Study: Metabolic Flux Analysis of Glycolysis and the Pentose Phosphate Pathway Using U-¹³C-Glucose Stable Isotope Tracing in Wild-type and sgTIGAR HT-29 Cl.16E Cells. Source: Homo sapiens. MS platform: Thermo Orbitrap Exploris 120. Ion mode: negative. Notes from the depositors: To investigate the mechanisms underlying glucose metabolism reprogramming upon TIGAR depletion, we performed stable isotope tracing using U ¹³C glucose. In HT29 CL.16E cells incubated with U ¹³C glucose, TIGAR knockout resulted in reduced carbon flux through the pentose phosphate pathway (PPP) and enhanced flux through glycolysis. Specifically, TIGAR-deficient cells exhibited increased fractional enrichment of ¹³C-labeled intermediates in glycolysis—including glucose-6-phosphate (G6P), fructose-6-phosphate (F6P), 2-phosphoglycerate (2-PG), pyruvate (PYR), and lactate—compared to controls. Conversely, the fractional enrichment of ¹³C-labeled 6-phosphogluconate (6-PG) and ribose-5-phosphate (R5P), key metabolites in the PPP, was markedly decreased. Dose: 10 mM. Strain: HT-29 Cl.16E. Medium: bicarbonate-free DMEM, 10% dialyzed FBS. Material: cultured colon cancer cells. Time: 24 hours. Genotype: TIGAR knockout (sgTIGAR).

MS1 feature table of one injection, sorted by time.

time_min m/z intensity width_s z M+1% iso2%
7.46 240.8708 2.2e5 18 - - -
7.50 227.1013 8.6e5 4 - - -
7.50 154.9474 2.6e5 17 - - -
7.50 92.0345 2.1e5 5 - - -
7.51 131.0826 2.4e5 11 - - -
7.52 92.0345 2.2e5 2 - - -
7.52 91.0505 2.2e5 42 - - -
7.53 116.9286 6.6e5 3 - - -
7.53 313.1858 4.6e5 11 - - -
7.53 112.0517 4.8e5 47 - - -
7.53 131.0826 2.9e5 2 - - -
7.54 143.9915 2.5e5 2 - - -
7.54 227.1013 9.3e5 8 1 11 -
7.55 194.9058 1.1e6 5 - - -
7.55 489.0008 5.2e5 23 - - -
7.55 78.9590 3.1e5 36 - - -
7.56 230.0758 1.0e6 15 1 7 -
7.56 203.0569 2.3e5 12 - - -
7.57 490.0042 5.6e5 23 1 5 -
7.57 131.0826 3.2e5 6 - - -
7.57 511.9862 2.4e5 22 - - -
7.57 486.9941 5.3e5 22 - - -
7.57 146.1016 3.8e5 11 - - -
7.58 143.9915 2.6e5 2 - - -
7.58 508.9759 2.2e5 22 1 44 -
7.58 481.9773 5.9e5 23 - - -
7.58 487.9975 2.3e5 22 - - -
7.59 116.9286 6.5e5 2 - - -
7.61 92.0345 2.1e5 3 - - -
7.61 194.9058 1.1e6 2 - - -
7.61 168.9894 5.5e5 24 - - -
7.62 503.9593 2.4e5 21 1 13 -
7.63 510.9828 2.2e5 22 - - -
7.64 194.9058 1.1e6 2 - - -
7.65 116.9286 7.0e5 3 - - -
7.67 92.0345 2.2e5 13 - - -
7.67 134.8947 2.2e5 38 - - -
7.68 194.9058 1.1e6 12 - - -
7.79 116.9286 7.2e5 12 - - -
7.85 141.0170 1.9e6 16 - - -
7.86 143.9915 5.8e5 14 - - -
7.86 119.9470 2.0e5 33 - - -
7.87 194.9058 8.8e5 2 - - -
7.88 116.9286 7.1e5 3 - - -
7.88 168.9894 5.5e5 5 - - -
7.92 194.9058 8.3e5 8 - - -
7.95 168.9894 5.9e5 4 - - -
7.95 141.0170 2.0e6 6 - - -
7.97 143.9915 6.4e5 8 - - -
7.98 116.9286 6.9e5 12 - - -
7.99 119.9470 2.1e5 3 - - -
8.00 119.9470 2.2e5 1 - - -
8.01 141.0170 2.0e6 4 - - -
8.02 143.9915 6.7e5 2 - - -
8.02 116.9725 2.4e5 12 - - -
8.04 119.9470 2.4e5 2 - - -
8.04 143.9915 7.0e5 5 - - -
8.06 194.9058 6.9e5 4 - - -
8.07 168.9894 5.8e5 2 - - -
8.09 112.0517 4.2e5 4 - - -
8.10 141.0170 2.0e6 4 - - -
8.12 143.9915 6.8e5 2 - - -
8.12 194.9058 6.6e5 4 - - -
8.14 168.9894 6.0e5 2 - - -
8.15 410.9874 3.3e5 62 1 12 -
8.17 168.9894 5.9e5 2 - - -
8.17 143.9915 6.6e5 1 - - -
8.18 194.9058 6.3e5 5 - - -
8.18 112.0517 4.4e5 17 - - -
8.19 141.0170 1.9e6 2 - - -
8.22 141.0170 1.9e6 2 - - -
8.25 116.9725 2.5e5 21 - - -
8.25 119.9470 2.6e5 14 - - -
8.26 116.9286 6.8e5 10 - - -
8.26 168.9894 5.9e5 3 - - -
8.26 143.9915 6.9e5 2 - - -
8.27 328.9843 3.0e5 73 - - -
8.28 143.9915 6.7e5 1 - - -
8.30 201.0255 3.4e5 18 - - -
8.30 85.0043 2.7e5 27 - - -
8.32 168.9894 6.3e5 3 - - -
8.32 119.9470 3.0e5 3 - - -
8.32 194.9058 5.6e5 4 - - -
8.33 143.9915 6.9e5 5 - - -
8.34 168.9894 6.1e5 2 - - -
8.38 168.9894 6.4e5 2 - - -
8.38 116.9286 6.4e5 5 - - -
8.40 112.0517 4.3e5 3 - - -
8.42 134.8947 2.1e5 17 - - -
8.44 143.9915 6.2e5 3 - - -
8.45 194.9058 5.0e5 8 - - -
8.46 168.9894 7.0e5 5 - - -
8.48 143.9915 6.2e5 3 - - -
8.50 119.9470 3.3e5 14 - - -
8.51 168.9894 6.7e5 2 - - -
8.54 116.9725 2.2e5 6 - - -
8.55 168.9894 7.0e5 2 - - -
8.55 154.9474 2.0e5 20 - - -
8.57 168.9894 6.7e5 2 - - -
8.58 116.9725 2.1e5 1 - - -
8.59 201.0255 2.3e5 18 - - -
8.60 116.9725 2.1e5 1 - - -
8.60 168.9894 7.0e5 3 - - -
8.60 112.0517 4.5e5 13 - - -
8.61 116.9286 6.3e5 4 - - -
8.63 246.9812 3.7e5 96 - - -
8.64 143.9915 5.1e5 1 - - -
8.64 116.9725 2.1e5 2 - - -
8.65 194.9058 4.1e5 2 - - -
8.67 143.9915 4.8e5 1 - - -
8.67 331.9589 2.5e5 86 - - -
8.68 143.9915 4.5e5 2 - - -
8.73 194.9058 3.8e5 21 - - -
8.74 168.9894 7.7e5 8 - - -
8.74 143.9915 4.7e5 5 - - -
8.78 116.9286 6.8e5 11 - - -
8.79 119.9470 3.9e5 14 - - -
8.80 73.0295 2.1e5 13 - - -
8.82 143.9915 3.8e5 3 - - -
8.82 119.9470 3.8e5 2 - - -
8.83 168.9894 8.4e5 6 - - -
8.84 134.8947 2.3e5 4 - - -
8.85 116.9286 6.4e5 3 - - -
8.87 119.9470 4.0e5 4 - - -
8.88 168.9894 8.2e5 2 - - -
8.89 112.0517 4.4e5 22 - - -
8.89 154.9474 2.4e5 14 - - -
8.92 119.9470 4.1e5 1 - - -
8.93 116.9286 6.6e5 4 - - -
8.93 168.9894 8.8e5 5 1 5 -
8.96 119.9470 4.3e5 2 - - -
9.00 73.0295 2.2e5 2 - - -
9.01 154.9474 2.2e5 2 - - -
9.01 119.9470 4.2e5 2 - - -
9.02 168.9894 9.3e5 3 - - -
9.03 119.9470 4.2e5 1 - - -
9.03 73.0295 2.0e5 2 - - -
9.06 119.9470 4.6e5 6 - - -
9.06 168.9893 8.7e5 2 - - -
9.08 168.9894 9.3e5 11 - - -
9.09 112.0517 4.4e5 4 - - -
9.09 154.9474 2.4e5 4 - - -
9.11 194.9058 2.7e5 6 - - -
9.11 73.0295 2.0e5 2 1 8 -
9.12 154.9474 2.3e5 2 - - -
9.14 119.9470 4.6e5 1 - - -
9.15 112.0517 4.1e5 4 - - -
9.17 253.2173 2.1e5 56 - - -
9.17 134.8947 2.6e5 26 - - -
9.18 384.9715 7.3e5 126 - - -
9.18 194.9058 2.6e5 2 - - -
9.20 119.9470 4.4e5 1 - - -
9.20 194.9058 2.7e5 2 - - -
9.21 85.0043 2.9e5 32 - - -
9.22 116.9286 7.2e5 20 - - -
9.22 73.0295 2.3e5 12 - - -
9.23 194.9058 2.5e5 6 - - -
9.26 119.9470 4.8e5 4 - - -
9.26 281.2486 3.1e5 51 - - -
9.27 154.9474 2.5e5 13 - - -
9.28 168.9894 9.5e5 2 - - -
9.28 112.0517 4.1e5 18 - - -
9.29 119.9470 4.7e5 2 - - -
9.30 283.2643 7.6e5 55 - - -
9.34 119.9470 4.7e5 4 - - -
9.34 73.0295 2.2e5 4 - - -
9.35 224.0279 2.4e5 54 - - -
9.35 116.9286 6.7e5 6 - - -
9.37 101.0608 2.1e5 11 1 7 -
9.38 168.9894 8.9e5 6 - - -
9.38 94.9806 2.1e5 15 - - -
9.38 143.9914 2.3e5 2 - - -
9.39 119.9470 4.7e5 3 - - -
9.39 134.8947 2.3e5 8 - - -
9.40 143.9915 2.3e5 2 - - -
9.41 168.9894 9.1e5 2 - - -
9.41 73.0295 2.5e5 7 - - -
9.42 223.0284 1.5e6 55 - - -
9.43 239.0597 3.7e5 53 - - -
9.43 85.0043 2.5e5 9 - - -
9.43 119.9470 4.5e5 2 - - -
9.45 168.9893 8.9e5 1 - - -
9.46 172.9579 2.1e5 7 - - -
9.46 116.9286 6.7e5 5 - - -
9.46 209.1547 3.3e5 43 1 16 -
9.47 119.9470 4.5e5 3 - - -
9.49 143.9915 2.5e5 3 - - -
9.49 85.9996 2.1e5 4 - - -
9.49 231.9435 2.2e5 31 - - -
9.50 255.2330 2.0e6 58 1 18 -
9.50 168.9894 8.7e5 2 - - -
